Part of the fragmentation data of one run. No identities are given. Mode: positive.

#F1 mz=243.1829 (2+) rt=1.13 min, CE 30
193.1385	100
102.0914	65
345.2386	43
202.1075	43
123.1168	32
85.0647	22
57.0699	22
193.6403	21
62.0601	16
302.1960	15

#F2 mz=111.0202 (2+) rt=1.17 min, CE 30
87.0040	100
88.0042	51
77.9987	41
99.5122	23
113.9637	22
98.5120	18
89.5067	15
131.9742	15
89.0018	13
97.0095	12

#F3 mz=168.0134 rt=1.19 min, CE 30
144.9976	100
130.9821	32
84.9598	14
116.9661	7
126.9724	7
139.9823	6
45.0371	5
126.9554	5
109.8570	5

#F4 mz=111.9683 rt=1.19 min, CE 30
88.0042	100
89.0019	49
97.0095	30
42.0339	19
98.0073	15
78.9988	7
90.0007	4

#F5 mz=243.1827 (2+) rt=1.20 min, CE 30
102.0914	100
193.1388	93
202.1079	68
123.1168	65
302.1955	32
57.0700	30
240.8186	28

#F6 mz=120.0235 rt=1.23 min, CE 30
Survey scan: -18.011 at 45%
120.0238	100
108.0046	23
43.9235	22
96.0151	22
83.0419	21

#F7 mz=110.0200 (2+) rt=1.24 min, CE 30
87.0039	100
77.9987	57
89.5066	31
113.9636	27
98.5120	26
88.0041	20
131.9742	18
99.5122	11
110.0200	10
87.5052	5

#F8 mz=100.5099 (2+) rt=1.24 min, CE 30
79.0178	100
59.0603	95
88.0230	40
56.9648	27
88.0043	25
55.0544	24
70.0128	22
89.0022	18
90.5262	17
60.0447	14

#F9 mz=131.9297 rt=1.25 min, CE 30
86.0964	100
89.9399	28
107.9506	21
113.9632	13
72.9373	11
125.9611	8
88.0043	7
71.9294	7

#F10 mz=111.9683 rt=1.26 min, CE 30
88.0042	100
89.0019	45
97.0095	33
42.0339	19
98.0072	15
78.9990	7
70.9419	4

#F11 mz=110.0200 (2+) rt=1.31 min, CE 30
87.0039	100
77.9987	56
89.5066	33
98.5119	27
113.9636	27
88.0041	18
131.9741	18
99.5121	11
110.0200	10
87.5052	6

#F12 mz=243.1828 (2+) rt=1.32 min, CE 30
102.0913	100
302.1955	54
123.1168	40
62.0602	21
303.2002	11
424.3061	10
243.1830	7
137.0547	6
72.1137	6
59.1866	6

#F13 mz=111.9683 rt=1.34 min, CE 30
88.0042	100
89.0018	46
97.0094	28
42.0339	22
98.0072	13
78.9988	8
79.9965	5

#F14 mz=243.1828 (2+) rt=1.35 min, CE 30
102.0913	100
302.1962	40
123.1168	31
62.0601	21
303.1996	15
103.0948	9
243.1831	7
81.0698	7
424.3061	6
124.1200	6

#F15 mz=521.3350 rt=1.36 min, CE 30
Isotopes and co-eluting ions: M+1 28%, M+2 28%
485.3604	100
102.0914	36
486.3611	16
71.9949	9
396.0982	8

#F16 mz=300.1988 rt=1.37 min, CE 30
216.1241	100
143.0944	80
102.0914	74
253.8786	73
202.1079	66
239.0810	63
123.1170	62
85.0649	59

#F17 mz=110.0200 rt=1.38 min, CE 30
87.0040	100
77.9987	56
42.0339	19
88.0042	18
110.0201	9
98.0144	4

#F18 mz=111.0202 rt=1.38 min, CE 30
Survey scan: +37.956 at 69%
87.0041	100
88.0042	39
77.9988	35
42.0339	21
89.0019	10
97.0095	9

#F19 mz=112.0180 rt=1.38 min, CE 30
88.0042	100
89.0019	53
97.0095	31
42.0339	19
98.0073	17
78.9989	7
90.0008	5

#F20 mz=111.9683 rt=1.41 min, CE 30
88.0042	100
89.0019	47
97.0095	30
42.0339	17
98.0072	15
100.0123	6
78.9989	5

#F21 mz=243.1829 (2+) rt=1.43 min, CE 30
102.0914	100
302.1962	52
123.1168	34
62.0600	21
243.1828	10
424.3065	8
303.2003	7
81.0699	6
103.0948	6

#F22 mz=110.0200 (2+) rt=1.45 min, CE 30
87.0039	100
77.9987	55
89.5066	32
98.5119	28
113.9636	27
131.9741	18
88.0041	17
110.0200	11
99.5121	10
87.5053	6

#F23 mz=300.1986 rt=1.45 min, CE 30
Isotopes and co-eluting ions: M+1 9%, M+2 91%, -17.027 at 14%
143.0937	100
216.1232	99
202.1075	86
173.8686	80

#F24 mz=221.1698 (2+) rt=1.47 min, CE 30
102.0914	100
58.0651	96
123.1167	93
258.1703	88
62.0601	39
119.0493	39
178.1227	36
221.1715	27
163.0386	26
155.7764	22

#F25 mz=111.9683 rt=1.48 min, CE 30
88.0043	100
89.0019	47
97.0096	30
42.0339	17
98.0072	13
78.9989	8
70.9419	4

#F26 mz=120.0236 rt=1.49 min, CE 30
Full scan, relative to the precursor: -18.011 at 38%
120.0237	100
73.0843	39
66.0741	28

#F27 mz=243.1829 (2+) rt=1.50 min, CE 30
102.0914	100
302.1971	47
123.1168	30
62.0600	19
303.2009	10
243.1853	10
424.3066	9
80.9533	8
67.2515	7
52.0286	7

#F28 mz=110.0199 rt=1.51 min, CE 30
87.0039	100
77.9987	57
42.0339	19
88.0041	18
110.0200	8

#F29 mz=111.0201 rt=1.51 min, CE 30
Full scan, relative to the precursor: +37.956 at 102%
87.0040	100
88.0042	37
77.9987	36
42.0339	22
97.0095	10
89.0018	9

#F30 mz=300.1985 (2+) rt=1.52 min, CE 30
143.0944	100
253.8817	95
216.1234	87
202.1082	68
123.1165	58
177.4132	49
436.9521	44
88.7125	40
112.6447	40
75.9361	39

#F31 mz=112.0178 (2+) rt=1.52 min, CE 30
88.0042	100
89.0019	55
99.5122	35
97.0095	24
100.5099	20
88.5029	18
98.0072	16
115.9640	9
78.9989	9
133.9745	7

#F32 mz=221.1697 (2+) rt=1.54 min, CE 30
102.0912	100
258.1699	94
58.0651	85
123.1168	73
62.0601	34
302.1959	19
221.1703	18
81.0698	17
380.2791	16
259.1732	10

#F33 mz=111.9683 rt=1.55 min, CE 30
88.0042	100
89.0019	45
97.0095	31
42.0339	16
98.0072	15
78.9989	5
90.0006	4

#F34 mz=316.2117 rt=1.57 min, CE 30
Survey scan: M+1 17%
216.1230	100
316.2112	42
86.7402	26
113.3723	24
115.5390	24
119.6269	22
52.8006	22
199.8956	21
103.7089	20
218.2954	20

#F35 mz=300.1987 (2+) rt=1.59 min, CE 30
143.0944	100
123.1163	70
216.1232	68
80.9401	59
101.6460	55
202.0295	55
429.8378	54
296.3146	50
122.6817	50
91.2051	50

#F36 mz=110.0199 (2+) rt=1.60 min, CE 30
87.0040	100
77.9987	55
89.5067	28
113.9636	26
98.5120	26
131.9742	18
88.0041	15
110.0200	9
99.5122	8
87.5052	5

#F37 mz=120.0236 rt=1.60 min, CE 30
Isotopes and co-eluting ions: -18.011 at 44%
119.0899	100
120.0239	42
120.0917	16
120.0808	14

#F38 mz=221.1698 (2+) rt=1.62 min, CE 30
102.0913	100
58.0651	87
258.1700	71
123.1166	58
62.0601	27
178.1232	23
302.1972	20
81.0697	17
380.2781	11
163.0386	10

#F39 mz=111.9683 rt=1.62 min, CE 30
88.0042	100
89.0019	45
97.0095	28
42.0339	16
98.0072	15
78.9988	6
70.9418	4

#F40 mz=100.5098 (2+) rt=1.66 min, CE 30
79.0178	100
59.0604	88
56.9649	25
88.0042	25
88.0232	25
70.0126	20
90.5259	18
67.5099	16
55.0543	15
97.0095	12

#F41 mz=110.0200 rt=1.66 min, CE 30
87.0039	100
77.9987	54
42.0339	18
88.0041	16
110.0200	8

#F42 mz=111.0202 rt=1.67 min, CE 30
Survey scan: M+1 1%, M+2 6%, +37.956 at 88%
87.0040	100
77.9988	38
88.0042	36
42.0339	20
97.0095	9
89.0019	8

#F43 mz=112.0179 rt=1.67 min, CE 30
88.0042	100
89.0019	59
97.0095	31
42.0339	20
98.0073	19
78.9988	7
70.9419	6
90.0004	5

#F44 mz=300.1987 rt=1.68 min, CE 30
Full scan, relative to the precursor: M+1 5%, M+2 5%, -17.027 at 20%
143.0941	100
216.1245	62
81.0326	52
253.8826	52
245.8043	51
294.2883	44

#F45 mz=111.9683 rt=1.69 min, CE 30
88.0042	100
89.0019	48
97.0095	29
42.0339	21
98.0072	13
78.9988	10
70.9418	5

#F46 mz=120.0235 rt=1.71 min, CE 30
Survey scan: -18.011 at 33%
120.0237	100
49.5336	37
113.0592	35
64.6018	34
65.8489	32
98.3953	29

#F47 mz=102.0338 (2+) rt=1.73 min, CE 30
79.0178	100
70.0126	30
88.0231	29
56.9648	21
67.5099	18
58.5046	11
90.5258	10
76.5152	6

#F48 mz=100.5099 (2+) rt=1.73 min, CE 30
59.0605	100
79.0178	95
88.0230	38
55.0541	36
89.0023	31
70.0127	30
60.0445	30
56.9648	27
51.6338	22
137.2673	21

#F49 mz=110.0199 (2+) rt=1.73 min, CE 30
87.0039	100
77.9987	53
89.5066	29
98.5120	26
113.9636	26
131.9742	17
88.0041	14
110.0200	9
99.5121	8
87.5052	5

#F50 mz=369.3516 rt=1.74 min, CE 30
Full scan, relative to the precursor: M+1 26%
369.3567	100
303.1289	82
147.1171	79
53.0530	76

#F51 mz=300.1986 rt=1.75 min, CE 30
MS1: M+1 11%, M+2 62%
143.0937	100
216.1233	65
123.1166	64
102.0914	45

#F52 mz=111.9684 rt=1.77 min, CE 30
88.0042	100
89.0019	46
97.0095	32
42.0339	21
98.0071	13
78.9989	7
70.9418	6
90.0005	4

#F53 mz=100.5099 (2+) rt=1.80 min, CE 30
79.0178	100
59.0604	77
88.0043	40
70.0128	24
55.0545	19
72.0446	19
116.5540	17
157.6605	16
69.8861	16
177.4874	15

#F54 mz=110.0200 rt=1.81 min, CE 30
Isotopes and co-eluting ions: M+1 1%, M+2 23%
87.0039	100
77.9987	54
42.0339	19
88.0042	15
110.0200	7

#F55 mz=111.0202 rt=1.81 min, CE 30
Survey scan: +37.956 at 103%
87.0040	100
77.9987	36
88.0042	34
42.0339	21
97.0095	9
89.0018	8
96.0092	4

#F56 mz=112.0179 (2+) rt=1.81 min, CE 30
88.0042	100
89.0018	55
99.5123	35
97.0095	28
100.5099	21
88.5028	20
98.0072	14
115.9640	12
90.5067	7
133.9747	7

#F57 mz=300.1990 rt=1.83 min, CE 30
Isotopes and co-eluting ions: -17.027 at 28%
143.0950	100
102.0914	77
123.1169	59
65.9503	55

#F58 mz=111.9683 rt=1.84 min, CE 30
88.0042	100
89.0019	43
97.0096	28
42.0339	18
98.0072	13
78.9989	9
70.9418	5

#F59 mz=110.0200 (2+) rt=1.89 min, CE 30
87.0039	100
77.9987	53
89.5067	28
98.5120	26
113.9636	26
131.9742	17
88.0041	13
110.0200	9
99.5122	8
87.5052	6

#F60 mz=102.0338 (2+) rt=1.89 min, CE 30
79.0179	100
70.0126	34
88.0230	26
56.9648	22
67.5099	18
58.5045	9
90.5258	9

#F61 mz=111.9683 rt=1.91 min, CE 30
88.0042	100
89.0019	46
97.0095	27
42.0339	18
98.0072	15
78.9989	9
70.9418	7

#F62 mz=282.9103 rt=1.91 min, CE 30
241.8835	100
213.8899	98
231.8996	77
89.0597	71
70.9319	62

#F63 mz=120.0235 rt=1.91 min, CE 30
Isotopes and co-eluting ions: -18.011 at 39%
120.0234	100
57.0461	35
72.8517	31

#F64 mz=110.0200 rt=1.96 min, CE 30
87.0039	100
77.9987	52
42.0339	18
88.0041	14
110.0200	7

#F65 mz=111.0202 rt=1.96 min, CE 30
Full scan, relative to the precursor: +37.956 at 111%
87.0040	100
77.9987	34
88.0042	33
42.0339	20
97.0095	8
89.0018	8
96.0092	4

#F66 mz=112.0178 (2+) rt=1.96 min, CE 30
88.0042	100
89.0019	53
99.5122	33
97.0095	28
100.5100	22
88.5028	21
98.0072	13
133.9748	10
78.9989	9
115.9640	9

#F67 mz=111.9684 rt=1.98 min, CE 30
88.0042	100
89.0019	47
97.0095	35
42.0339	18
98.0071	15
78.9988	7
70.9419	5

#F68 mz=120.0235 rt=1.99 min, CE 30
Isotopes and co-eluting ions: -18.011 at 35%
120.0236	100
81.0930	22

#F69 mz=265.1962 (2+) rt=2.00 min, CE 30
102.0916	100
123.1171	85
116.3235	40
86.0775	38
384.2407	37
159.1370	35
62.0606	35
79.1181	34
162.6875	32
376.5070	32

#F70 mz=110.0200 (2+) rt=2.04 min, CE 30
87.0040	100
77.9988	39
113.9637	21
98.5120	15
88.0042	11
131.9743	11
89.5068	9
87.5053	5
99.5123	5
86.0064	4

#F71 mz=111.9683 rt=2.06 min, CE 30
88.0041	100
89.0018	49
97.0094	32
42.0339	20
98.0071	16
78.9987	8
70.9417	6

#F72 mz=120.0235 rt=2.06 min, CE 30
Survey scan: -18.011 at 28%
120.0235	100
59.0605	31

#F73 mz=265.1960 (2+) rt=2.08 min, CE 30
102.0915	100
146.1180	89
346.2212	71
123.1171	70
65.7966	35
167.5412	33
146.2148	28

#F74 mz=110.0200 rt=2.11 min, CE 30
87.0040	100
77.9987	36
42.0339	17
88.0041	11

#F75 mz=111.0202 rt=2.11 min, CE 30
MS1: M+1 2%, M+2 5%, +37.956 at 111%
87.0040	100
77.9987	32
88.0042	28
42.0339	19
97.0095	8
89.0018	8
96.0092	4

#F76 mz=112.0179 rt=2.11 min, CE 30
88.0042	100
89.0019	54
97.0095	32
42.0339	20
98.0072	16
78.9990	8
90.0007	7
70.9419	7

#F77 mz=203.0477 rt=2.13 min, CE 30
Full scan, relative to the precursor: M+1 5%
156.0389	100
157.0423	16

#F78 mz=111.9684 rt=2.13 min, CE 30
88.0042	100
89.0019	46
97.0095	32
42.0339	18
98.0070	15
78.9989	6
70.9419	5

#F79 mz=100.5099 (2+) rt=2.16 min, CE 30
59.0604	100
79.0178	89
88.0231	29
55.0543	22
88.0042	21
90.5258	21
56.9649	20
67.5100	16
83.0128	15
60.0444	13

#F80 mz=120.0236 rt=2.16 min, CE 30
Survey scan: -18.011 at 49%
120.0239	100
84.1420	34
71.6892	31

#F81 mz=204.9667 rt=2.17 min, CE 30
149.0233	100
114.9711	29
91.4454	19
150.2525	18
62.3183	18

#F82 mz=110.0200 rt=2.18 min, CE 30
87.0040	100
77.9987	34
42.0339	17
88.0042	11

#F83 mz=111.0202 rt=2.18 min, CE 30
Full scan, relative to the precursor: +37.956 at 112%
87.0040	100
77.9987	35
88.0042	28
42.0339	19
97.0095	8
89.0019	7
96.0093	4

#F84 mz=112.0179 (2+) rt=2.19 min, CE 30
88.0042	100
89.0019	59
99.5122	33
97.0095	31
100.5100	22
88.5029	19
98.0072	18
115.9640	12
133.9749	8
78.9988	8

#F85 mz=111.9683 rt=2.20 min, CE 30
88.0042	100
89.0019	47
97.0095	33
42.0339	17
98.0072	15
78.9987	7
70.9419	6

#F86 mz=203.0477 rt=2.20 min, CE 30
156.0388	100
157.0425	15

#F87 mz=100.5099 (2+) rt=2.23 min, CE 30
79.0179	100
59.0604	94
72.0444	29
70.0125	27
166.2106	22
46.8296	22
56.9647	21
65.9916	20

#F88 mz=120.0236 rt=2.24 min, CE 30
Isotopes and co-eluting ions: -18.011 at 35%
120.0236	100
112.9195	36
78.9969	27

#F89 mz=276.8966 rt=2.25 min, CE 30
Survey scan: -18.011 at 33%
253.8802	100
191.8802	96
122.7695	78
63.1957	78
116.5659	75
71.2403	67

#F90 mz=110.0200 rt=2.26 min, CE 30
87.0040	100
77.9987	35
42.0339	16
88.0042	10

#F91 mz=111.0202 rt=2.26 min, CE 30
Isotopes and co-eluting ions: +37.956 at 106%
87.0040	100
77.9987	34
88.0042	30
42.0339	19
97.0095	8
89.0019	7
96.0092	5

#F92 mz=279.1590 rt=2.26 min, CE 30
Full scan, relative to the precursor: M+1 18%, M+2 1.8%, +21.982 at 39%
149.0231	100

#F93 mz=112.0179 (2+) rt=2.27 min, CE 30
88.0042	100
89.0019	61
99.5122	37
97.0095	34
88.5028	21
98.0071	19
100.5098	18
115.9643	10
133.9746	8
70.9418	6

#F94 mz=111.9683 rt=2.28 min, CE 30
88.0042	100
89.0019	44
97.0095	28
42.0339	19
98.0071	14
78.9989	7
70.9418	6

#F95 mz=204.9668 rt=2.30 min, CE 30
149.0237	100
114.9719	29
69.0842	21
60.0444	20

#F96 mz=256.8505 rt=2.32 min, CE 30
143.0943	100
202.1075	82
57.0701	71
193.0752	70

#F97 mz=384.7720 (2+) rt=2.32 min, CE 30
334.7269	100
234.1787	92
284.6812	83
102.0912	78

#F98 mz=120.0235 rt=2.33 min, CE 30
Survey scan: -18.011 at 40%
120.0239	100
43.6694	28
79.6288	26
44.1015	23

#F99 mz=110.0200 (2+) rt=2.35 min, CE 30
87.0039	100
77.9987	51
89.5066	28
98.5120	25
113.9636	24
131.9742	18
88.0041	12
110.0200	8
99.5122	6
87.5053	6

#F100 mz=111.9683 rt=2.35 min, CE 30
88.0042	100
89.0019	49
97.0095	31
42.0339	17
98.0071	13
78.9988	6
70.9418	5

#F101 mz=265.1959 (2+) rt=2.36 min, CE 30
102.0913	100
346.2271	39
81.7306	32
138.5135	29
505.2119	28
313.8056	27
375.0642	26
261.0766	26
110.9260	24

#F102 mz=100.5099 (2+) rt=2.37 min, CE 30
79.0178	100
59.0605	71
56.9649	31
88.0231	23
58.5049	22
129.2935	19
54.2532	17
50.0387	17
89.0021	16
48.7772	15

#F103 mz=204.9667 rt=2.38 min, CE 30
149.0233	100
114.9715	21
194.8475	20
50.0261	16

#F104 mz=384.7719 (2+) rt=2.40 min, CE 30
334.7294	100
102.0911	86
196.0737	56
95.2158	54
405.7148	50

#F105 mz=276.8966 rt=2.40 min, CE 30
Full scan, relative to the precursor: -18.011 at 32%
253.8801	100
59.2068	39
60.7841	37
67.8272	37
70.8665	37
131.2100	36

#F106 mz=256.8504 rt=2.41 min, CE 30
123.1164	100
184.1350	82
93.9148	67
106.9253	60

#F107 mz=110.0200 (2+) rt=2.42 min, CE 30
87.0039	100
77.9987	51
89.5066	27
98.5119	25
113.9636	25
131.9741	17
88.0041	11
110.0200	8
99.5121	6
87.5053	6

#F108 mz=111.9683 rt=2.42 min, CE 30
88.0042	100
89.0019	47
97.0095	33
42.0339	19
98.0072	15
70.9418	7
78.9989	6
90.0003	4

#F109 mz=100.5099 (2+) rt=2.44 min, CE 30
79.0177	100
59.0605	84
56.9650	29
67.5101	27
88.0233	22
55.0542	20
117.6662	20
117.5165	19
47.7314	19

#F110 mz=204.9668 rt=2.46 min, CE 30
149.0240	100
90.1683	17
176.9713	16
138.0464	15
131.6192	15
104.3113	15
131.2610	14

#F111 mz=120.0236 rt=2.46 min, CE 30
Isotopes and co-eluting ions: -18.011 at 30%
120.0236	100
86.1001	31

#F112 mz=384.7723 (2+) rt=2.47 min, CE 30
102.0915	100
334.7270	98
384.7737	60
485.2837	56
616.1549	48
381.4445	42
441.9420	41
268.3257	39
387.5951	38
289.4414	36

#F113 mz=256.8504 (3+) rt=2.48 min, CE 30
143.0943	100
123.1170	72
193.1392	68
302.1951	62
202.1079	60
85.0650	51
101.0298	48
83.2174	44
90.3992	41
364.8150	41

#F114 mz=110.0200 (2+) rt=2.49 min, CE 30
87.0040	100
77.9987	50
89.5067	27
113.9637	25
98.5120	25
131.9742	17
88.0041	11
110.0200	8
99.5122	6
87.5052	5

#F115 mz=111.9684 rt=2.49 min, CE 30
88.0042	100
89.0019	43
97.0095	28
42.0339	16
98.0071	14
78.9987	8
70.9419	6

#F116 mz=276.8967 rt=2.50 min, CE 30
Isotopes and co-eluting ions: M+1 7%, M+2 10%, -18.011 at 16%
253.8799	100
208.8836	35
135.5876	35
84.7795	29

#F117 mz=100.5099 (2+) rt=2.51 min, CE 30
79.0179	100
59.0604	73
88.0042	26
55.0542	18
85.5693	18
53.7988	16
70.0126	16
163.2595	15
131.5955	13

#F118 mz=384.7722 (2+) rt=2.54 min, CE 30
102.0916	100
334.7269	98
193.1391	40
528.9927	37
92.3646	34
106.5508	33
202.1096	33
284.6833	33
319.3203	32
117.6329	32

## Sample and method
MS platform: Thermo Orbitrap Exploris 120
Run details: method: positive ion mode; treatment: thermophilic isolate inoculated, 55 C for 48 hours; material: sterilized milk culture; strain: isolate ER1; group: thermophile; chromatography: Reversed phase; ACQUITY UPLC HSS T3 (150 x 2.1mm,1.8um)
Project: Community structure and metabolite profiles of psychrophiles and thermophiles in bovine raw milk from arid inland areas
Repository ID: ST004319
